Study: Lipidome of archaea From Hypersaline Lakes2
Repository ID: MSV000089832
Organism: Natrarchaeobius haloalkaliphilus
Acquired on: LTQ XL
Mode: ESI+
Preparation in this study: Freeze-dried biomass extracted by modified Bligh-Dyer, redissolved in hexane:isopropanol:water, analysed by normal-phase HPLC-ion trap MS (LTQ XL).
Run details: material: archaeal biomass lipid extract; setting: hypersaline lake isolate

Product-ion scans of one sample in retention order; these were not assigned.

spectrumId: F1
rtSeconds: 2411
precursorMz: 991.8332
masses: [271.1013,289.1946,525.5082,743.8351,744.9041,745.8929,823.8892,825.0609,825.9397,879.9628,880.9609,882.0330,959.8111,960.8693,961.9446,973.8714,975.0122,975.9291]
heights: [9999,2853,1236,7017,596,5233,8824,4830,4283,6223,517,4123,7797,3138,3785,3751,896,2469]

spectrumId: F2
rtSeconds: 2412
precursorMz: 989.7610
masses: [271.0547,363.0776,641.4247,642.5535,643.5421,644.5521,711.5619,712.6188,713.5557,741.9201,821.7359,823.8317,877.8748,955.7902,957.7764,958.7271,971.7634,987.8218]
heights: [2436,2417,3125,1083,9999,1860,6367,1654,2566,1034,1863,754,789,784,1589,1005,1220,5678]

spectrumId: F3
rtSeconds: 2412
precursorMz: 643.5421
masses: [177.0645,209.1472,271.1269,289.0150,345.1782,363.0572,364.0656,395.4131,457.4330,458.4954,475.4829,476.5284,531.4930,611.4458,612.3976,625.4528,626.3992,641.4036]
heights: [135,1046,2336,220,148,9999,762,271,1900,221,409,148,367,1036,195,1819,375,186]

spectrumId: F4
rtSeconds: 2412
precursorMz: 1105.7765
masses: [309.3676,339.2847,353.2707,383.3163,397.3151,441.3400,471.1411,485.4239,529.3868,573.2516,617.6701,661.4346,705.5822,749.3533,855.7510,973.6944,1017.7674,1018.7624]
heights: [6616,8627,6782,3806,3703,5385,2466,5786,2973,4809,4370,2549,3567,2303,9999,4721,6879,3715]

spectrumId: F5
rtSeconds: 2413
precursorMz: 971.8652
masses: [217.1031,231.0611,249.0526,603.4539,803.8198,937.7925,939.0053,939.7256,940.8538,951.7221,952.9525,953.7293,954.6790]
heights: [114,295,2206,179,386,992,790,4223,1124,1947,1560,9999,2920]

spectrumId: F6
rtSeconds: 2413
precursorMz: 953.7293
masses: [217.0901,231.1149,249.0634,337.3331,357.4216,435.3464,449.4379,519.5717,529.3120,585.4080,586.4319,587.4703,599.4919,603.5267,604.6506,655.5939,673.4626,723.9877]
heights: [950,1531,9999,1515,647,740,823,431,4148,7924,1102,382,3081,4157,975,1903,1232,391]

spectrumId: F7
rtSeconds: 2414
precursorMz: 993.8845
masses: [271.0276,527.4921,643.4418,713.5264,714.5955,745.9637,747.0357,825.8364,826.9794,881.9568,882.9753,959.9162,961.0579,961.8510,962.7886,975.8079,976.7809,991.8181]
heights: [4401,777,1291,4100,1469,2396,1194,3585,2083,2081,1087,1050,700,4154,2163,2181,1331,9999]

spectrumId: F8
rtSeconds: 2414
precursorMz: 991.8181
masses: [271.1583,289.1256,457.4397,525.3504,743.9536,745.0601,745.9801,823.8363,824.6736,825.8021,879.8855,881.0569,882.0761,959.8272,960.8961,961.8958,973.7808,975.8939]
heights: [6621,776,937,1585,4311,1289,2054,9999,2439,3903,3504,1050,1924,5646,1825,5317,3651,2719]

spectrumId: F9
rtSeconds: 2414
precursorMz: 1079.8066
masses: [265.1049,309.2702,313.1978,353.3054,357.2380,397.3696,441.2397,485.2247,529.3717,573.4624,705.4924,727.5427,771.6176,855.6876,856.6426,903.6824,991.6288,1035.8926]
heights: [4209,9999,6323,9823,8373,6908,5371,4565,9823,6679,8632,3896,5058,8539,4377,4052,8866,6679]

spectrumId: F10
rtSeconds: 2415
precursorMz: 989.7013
masses: [271.0323,363.1345,641.4305,642.5825,643.4201,644.4396,709.5729,711.4929,712.4809,713.4985,741.8986,821.8853,877.9579,955.7453,957.8016,958.9053,971.8087,987.8685]
heights: [2408,3027,4167,1330,9999,2339,1323,9896,2715,3364,1487,1775,893,963,2318,1228,997,8642]

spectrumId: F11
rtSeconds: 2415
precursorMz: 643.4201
masses: [209.0959,271.0312,289.1815,345.0667,363.1038,364.1616,455.5396,456.7884,457.4452,458.3271,531.5508,611.5172,612.6822,623.3594,625.4203,626.5226,641.4979,643.4291]
heights: [1070,2154,326,132,9999,423,307,158,1285,390,388,793,133,119,521,209,259,640]

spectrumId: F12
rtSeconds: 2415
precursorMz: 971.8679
masses: [217.0719,231.1061,249.0490,250.0745,585.5296,603.3847,803.6509,804.7482,937.8364,939.1790,939.8561,940.8271,951.8381,953.1974,953.8203,954.6606]
heights: [145,413,2563,100,109,221,353,128,1072,1318,4611,1116,2505,4238,9999,2810]

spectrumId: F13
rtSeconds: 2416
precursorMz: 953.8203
masses: [217.0692,231.0281,249.0688,305.1776,405.6506,427.4596,435.3579,449.4363,529.2603,571.4370,585.4052,586.3289,587.4113,599.5156,603.3528,604.3603,655.4832,673.5858]
heights: [830,1654,9999,328,687,303,632,710,3681,709,6542,1057,356,2934,2622,1196,1312,926]

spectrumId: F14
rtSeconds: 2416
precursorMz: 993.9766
masses: [271.0881,527.5289,643.5888,713.5951,714.6058,745.9160,746.8663,825.8910,826.8766,882.0273,882.9136,959.7748,961.0569,961.8782,962.8996,975.8043,976.9813,991.8969]
heights: [4811,811,1413,4569,1786,2258,1273,3961,1875,1604,1025,932,741,4304,2582,3267,1551,9999]

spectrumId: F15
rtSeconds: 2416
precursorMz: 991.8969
masses: [271.0956,289.1264,457.4256,525.4944,527.4644,743.8405,746.0748,823.7971,824.8284,825.9177,879.8960,880.7933,881.9666,959.7966,960.9243,961.8833,973.9489,975.8791]
heights: [9999,2336,1641,2398,1763,6385,5405,9887,3001,8643,4563,1965,3948,9213,2426,6925,6122,5289]

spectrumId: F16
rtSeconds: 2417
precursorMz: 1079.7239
masses: [265.2823,309.2313,313.3798,353.3849,357.2702,441.3167,529.3312,573.5656,617.5125,621.4952,661.3928,709.5148,749.6371,797.4739,855.6487,991.6559,1035.6907,1036.7021]
heights: [5502,9770,9999,5307,8642,4511,7533,4318,8222,4118,7338,3964,3835,4936,7079,3183,7060,4968]

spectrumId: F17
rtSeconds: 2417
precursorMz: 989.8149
masses: [271.0085,363.1246,641.3832,642.6972,643.4283,644.5417,709.5821,711.4510,712.4825,713.4777,741.8236,821.8968,823.9009,957.8265,958.9094,971.8120,987.8872,989.8243]
heights: [2416,3930,4704,2091,9789,2286,1538,9999,2284,3444,1027,1691,1285,1841,980,1226,9394,3813]

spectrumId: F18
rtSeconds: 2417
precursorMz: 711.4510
masses: [209.0610,271.0286,289.1242,363.1224,364.1173,523.3997,525.4557,526.6221,527.5959,543.5679,599.4781,679.5569,680.5335,681.6284,691.3786,693.5141,695.7090,709.6804]
heights: [829,6708,871,9999,461,718,5288,738,1014,1778,1158,3425,889,964,383,2649,421,3591]

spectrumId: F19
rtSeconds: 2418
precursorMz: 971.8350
masses: [231.1453,249.0698,603.4664,803.7692,937.7372,938.8961,939.8453,940.9550,951.6927,952.9201,953.8004,954.7613]
heights: [338,2193,155,405,804,434,4504,805,1880,1243,9999,1758]

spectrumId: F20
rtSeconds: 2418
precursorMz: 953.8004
masses: [217.0208,231.0937,249.1555,435.3696,449.4940,505.4277,519.5977,529.3391,530.2979,585.4295,586.4108,599.4193,603.4081,604.5859,655.5906,656.5800,673.4642,723.5226]
heights: [908,1666,9999,408,366,430,514,4411,421,7099,1185,2839,3569,862,1446,566,1540,604]

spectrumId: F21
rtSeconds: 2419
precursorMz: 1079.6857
masses: [265.1455,309.2734,313.3151,353.3704,357.3030,397.2610,485.3171,529.4255,573.4282,595.6812,617.2936,815.8837,855.6163,859.6248,973.5700,991.9073,1035.7141,1036.8234]
heights: [5761,6293,7812,7909,8246,5317,4377,9999,2981,3403,5097,3471,6157,2517,2649,4121,6904,5185]

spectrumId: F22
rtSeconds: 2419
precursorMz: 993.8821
masses: [271.0781,288.9989,643.4804,713.6002,714.5894,745.9211,746.9641,823.8032,825.8996,826.8784,881.9448,882.8803,959.8003,961.8517,962.8040,975.8289,976.8099,991.8692]
heights: [5081,837,1764,4928,1546,2736,1370,869,4593,2151,2550,1510,1030,5153,2703,2553,1419,9999]

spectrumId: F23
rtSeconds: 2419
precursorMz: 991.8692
masses: [271.1507,289.0223,525.5387,625.4471,693.6348,743.9128,745.0274,745.9839,823.7765,825.0800,825.9501,879.8527,881.9609,959.8562,960.9455,961.8922,973.8183,976.0489]
heights: [8378,1561,626,1124,639,4584,1853,3850,6344,2131,9999,2369,2091,6515,983,5153,4348,1825]

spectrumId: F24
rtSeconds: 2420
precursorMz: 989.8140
masses: [271.0437,363.0759,641.4040,642.3394,643.4312,644.4482,709.4918,711.4429,712.4897,713.5551,714.5720,741.8184,821.8818,955.7609,957.8957,971.8503,987.8403,989.8005]
heights: [2184,3881,4799,1025,9174,2571,1791,9999,2861,3703,874,981,1393,1180,1655,919,9926,3464]

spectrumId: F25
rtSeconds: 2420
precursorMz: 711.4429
masses: [209.1192,271.1755,288.9780,363.2205,463.5455,525.4107,527.5154,543.5875,544.5088,599.5793,677.5409,679.5961,680.4488,681.6135,693.4853,694.5262,695.6202,709.5955]
heights: [717,5380,726,9999,669,4201,1147,1537,654,1191,575,2954,746,945,2192,1286,740,5097]

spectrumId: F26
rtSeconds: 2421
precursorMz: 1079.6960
masses: [265.3107,309.2723,313.3724,357.3062,397.1154,441.3542,485.4009,529.2951,573.4619,577.1838,617.2557,661.4864,727.6828,749.4092,855.6728,991.5749,992.7626,1036.7212]
heights: [3274,5859,7314,9726,3100,7323,3813,4094,3884,3174,4043,3903,2903,3025,9091,9999,4218,3298]

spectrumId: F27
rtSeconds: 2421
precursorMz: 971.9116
masses: [217.0651,231.1437,249.0209,603.3757,803.7603,937.7834,939.1367,939.8870,940.8034,951.7678,952.9621,953.7642,954.7327]
heights: [164,319,2057,119,250,884,792,3964,936,1606,1636,9999,2282]

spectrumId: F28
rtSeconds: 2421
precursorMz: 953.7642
masses: [231.0395,249.0967,355.2288,389.6998,407.4832,427.4597,435.3868,519.6191,529.3047,530.2967,571.4228,585.3712,586.4817,599.5308,603.3740,604.3806,655.5715,673.3848]
heights: [1933,9999,378,359,1638,384,392,608,4118,598,545,6337,994,3103,3000,715,1699,989]

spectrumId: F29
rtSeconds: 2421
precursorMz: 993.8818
masses: [271.0976,527.5833,643.5356,644.5588,713.6036,714.5651,745.8441,746.9509,825.9333,826.9035,881.9385,882.8847,959.8295,961.8799,962.9034,975.9138,976.9300,991.8401]
heights: [4963,902,1495,898,4802,1634,2288,1260,4756,2104,2167,1104,1030,4610,2675,2685,1471,9999]

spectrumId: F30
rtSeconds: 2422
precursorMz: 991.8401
masses: [271.0374,289.0542,525.4348,743.8521,744.7639,745.9198,823.9166,824.7593,825.8001,879.7792,880.8520,881.9136,897.9799,959.8005,960.7825,961.9800,973.9351,975.9588]
heights: [7830,1767,1325,3357,1071,4444,9999,1783,5973,2324,1625,4693,911,6391,885,4947,3526,2285]
